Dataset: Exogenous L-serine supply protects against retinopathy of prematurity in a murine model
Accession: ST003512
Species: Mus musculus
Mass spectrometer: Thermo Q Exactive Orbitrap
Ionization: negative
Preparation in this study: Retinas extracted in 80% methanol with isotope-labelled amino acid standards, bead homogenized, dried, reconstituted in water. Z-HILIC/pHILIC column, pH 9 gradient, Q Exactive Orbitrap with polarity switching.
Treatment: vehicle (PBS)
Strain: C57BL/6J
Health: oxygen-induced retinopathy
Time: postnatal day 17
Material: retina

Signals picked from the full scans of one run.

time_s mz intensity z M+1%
731 341.1077 5.0e4 - -
731 124.0314 4.4e4 - -
731 319.0258 2.8e4 - -
731 198.8636 2.8e4 - -
731 126.0102 2.7e4 - -
731 205.8312 2.5e4 - -
731 175.0233 2.0e4 - -
731 292.0573 1.6e4 - -
731 306.0753 1.5e4 - -
731 99.0074 1.4e4 - -
731 270.0752 1.4e4 - -
731 384.0357 1.2e4 - -
732 265.1467 5.9e4 - -
732 195.0495 5.6e4 - -
732 166.0528 2.3e4 - -
732 111.0074 1.8e4 - -
732 190.0165 1.4e4 - -
734 260.0876 4.4e4 - -
734 194.9044 4.1e4 - -
734 351.0557 4.0e4 - -
734 203.8330 2.7e4 - -
734 265.0195 2.3e4 - -
734 182.0114 1.5e4 - -
734 183.9984 1.4e4 - -
734 228.0377 1.2e4 - -
735 221.9829 5.0e4 - -
735 234.9124 4.4e4 - -
735 261.0369 2.7e4 - -
735 279.5653 2.7e4 - -
735 243.9650 2.3e4 - -
735 131.0348 2.0e4 - -
735 439.0844 2.0e4 - -
735 130.0395 1.7e4 - -
735 299.9604 1.6e4 - -
736 314.0175 3.4e4 - -
736 356.9983 2.4e4 - -
736 435.1244 1.4e4 - -
736 259.0117 1.3e4 - -
736 298.0228 1.2e4 - -
737 96.9506 8.9e4 - -
737 665.0675 7.0e4 1 19
737 296.0069 4.0e4 - -
737 96.9860 3.2e4 - -
737 264.0050 1.4e4 - -
737 227.9699 1.3e4 - -
737 424.1632 1.2e4 - -
739 78.9452 6.5e4 - -
739 437.1755 3.9e4 1 18
739 387.0086 3.0e4 - -
739 205.9880 2.1e4 - -
739 545.9141 1.4e4 - -
739 194.8952 1.1e4 - -
740 215.1136 4.5e4 - -
740 409.1443 4.4e4 1 22
740 536.0680 2.4e4 - -
742 332.0294 3.8e4 - -
742 178.9388 1.9e4 - -
742 395.1285 1.8e4 - -
743 214.0472 6.5e4 1 8
743 512.8216 6.3e4 - -
743 98.9725 5.9e4 - -
743 585.0758 5.6e4 1 16
743 319.0423 4.7e4 - -
743 423.1600 4.5e4 - -
743 278.9486 3.8e4 - -
743 390.8993 3.6e4 - -
743 152.9256 2.2e4 - -
743 317.0978 2.0e4 - -
743 412.8808 1.8e4 - -
744 80.9620 4.5e4 - -
744 271.9989 2.5e4 - -
744 185.9008 1.6e4 - -
744 610.7982 1.5e4 - -
744 118.9501 1.4e4 - -
744 266.9665 1.2e4 - -
746 168.9893 1.1e5 - -
746 252.0379 1.5e4 - -
747 198.9818 2.4e4 - -
747 316.8679 1.5e4 - -
748 78.9448 6.7e4 - -
748 196.0114 2.2e4 - -
748 266.9571 1.8e4 - -
748 129.0417 1.5e4 - -
748 78.3845 1.4e4 - -
748 474.8112 1.2e4 - -
749 473.0802 1.0e5 1 13
749 200.0550 6.0e4 - -
749 78.9707 4.6e4 - -
749 302.9856 4.3e4 - -
749 80.9639 3.8e4 - -
749 244.0450 3.7e4 - -
749 304.0799 3.3e4 - -
749 215.9451 2.8e4 - -
749 108.0365 2.6e4 - -
749 217.8345 2.3e4 - -
749 155.0447 2.3e4 - -
749 284.9835 1.9e4 - -
749 428.0965 1.9e4 - -
749 286.0687 1.7e4 - -
751 96.0078 8.9e4 - -
751 615.2580 8.7e4 1 34
751 96.9854 6.6e4 - -
751 643.2891 5.7e4 1 39
751 226.0344 5.2e4 - -
751 607.1730 3.7e4 1 28
751 601.2425 3.3e4 1 42
751 241.0817 3.3e4 - -
751 325.0641 2.4e4 - -
751 116.0703 2.4e4 - -
751 540.9923 1.7e4 - -
751 121.5181 1.7e4 - -
751 156.0650 1.6e4 - -
751 130.5331 1.4e4 - -
751 182.0444 1.4e4 - -
751 423.0410 1.2e4 - -
753 443.0152 1.1e5 1 11
753 629.2737 8.4e4 1 31
753 240.5461 5.7e4 2 20
753 461.0258 4.1e4 - -
753 226.0473 4.0e4 - -
753 403.0075 3.7e4 - -
754 152.9943 3.1e4 - -
754 181.0257 2.5e4 - -
754 452.0483 2.1e4 - -
754 500.9844 1.2e4 - -
754 302.9894 1.2e4 - -
755 174.0869 2.2e4 - -
755 275.1236 1.8e4 - -
755 242.0787 1.4e4 - -
757 189.0502 4.7e4 - -
757 264.1078 1.8e4 - -
757 550.0247 1.5e4 - -
758 302.0093 3.4e4 - -
758 387.0340 3.3e4 - -
758 387.0433 2.6e4 - -
758 194.8990 1.8e4 - -
758 131.0350 1.8e4 - -
758 166.0423 1.2e4 - -
758 180.5203 1.1e4 - -
759 178.8828 9.3e4 - -
759 96.9858 4.8e4 - -
759 197.8936 4.3e4 - -
759 621.0362 1.6e4 - -
759 382.0914 1.6e4 - -
759 198.8918 1.3e4 - -
759 163.0233 1.3e4 - -
761 423.1600 4.6e4 1 18
761 437.1755 2.8e4 1 28
761 195.9044 2.2e4 - -
761 149.0076 1.8e4 - -
761 74.0348 1.5e4 - -
761 238.8983 1.2e4 - -
761 228.9198 1.2e4 - -
762 274.8711 7.2e4 - -
762 202.0108 6.9e4 - -
762 368.0758 5.4e4 - -
762 296.8682 5.3e4 - -
762 183.9985 4.5e4 - -
762 409.1444 4.3e4 1 17
762 332.1088 4.2e4 - -
762 112.0391 4.1e4 - -
762 255.9117 3.7e4 - -
762 314.9042 3.4e4 - -
762 135.9437 3.3e4 - -
762 374.8456 2.8e4 - -
762 237.9011 2.4e4 - -
762 256.9090 2.3e4 - -
762 439.0848 2.2e4 - -
762 190.0165 2.1e4 - -
762 198.9164 2.0e4 - -
762 395.1285 1.9e4 - -
762 454.8373 1.4e4 - -
762 144.1015 1.3e4 - -
762 206.0179 1.3e4 - -
762 145.0127 1.3e4 - -
762 135.0170 1.3e4 - -
763 337.0530 1.1e5 1 11
763 129.0179 8.6e4 - -
763 132.0288 8.0e4 - -
763 195.0496 7.6e4 - -
763 87.0075 6.5e4 - -
763 108.0410 6.0e4 - -
763 216.9271 5.6e4 - -
763 175.9450 4.9e4 - -
763 96.9510 4.5e4 - -
763 312.8899 4.4e4 1 21
763 118.9972 4.3e4 - -
763 403.1458 4.2e4 - -
763 394.8452 3.4e4 - -
763 156.9348 3.3e4 - -
763 119.9746 3.1e4 - -
763 330.9005 2.7e4 - -
763 176.9420 2.7e4 - -
763 246.9489 2.5e4 - -
763 235.9119 2.4e4 - -
763 100.9323 2.4e4 - -
763 77.0272 2.2e4 - -
763 139.0056 2.1e4 - -
763 274.1760 2.1e4 - -
763 356.8605 2.1e4 - -
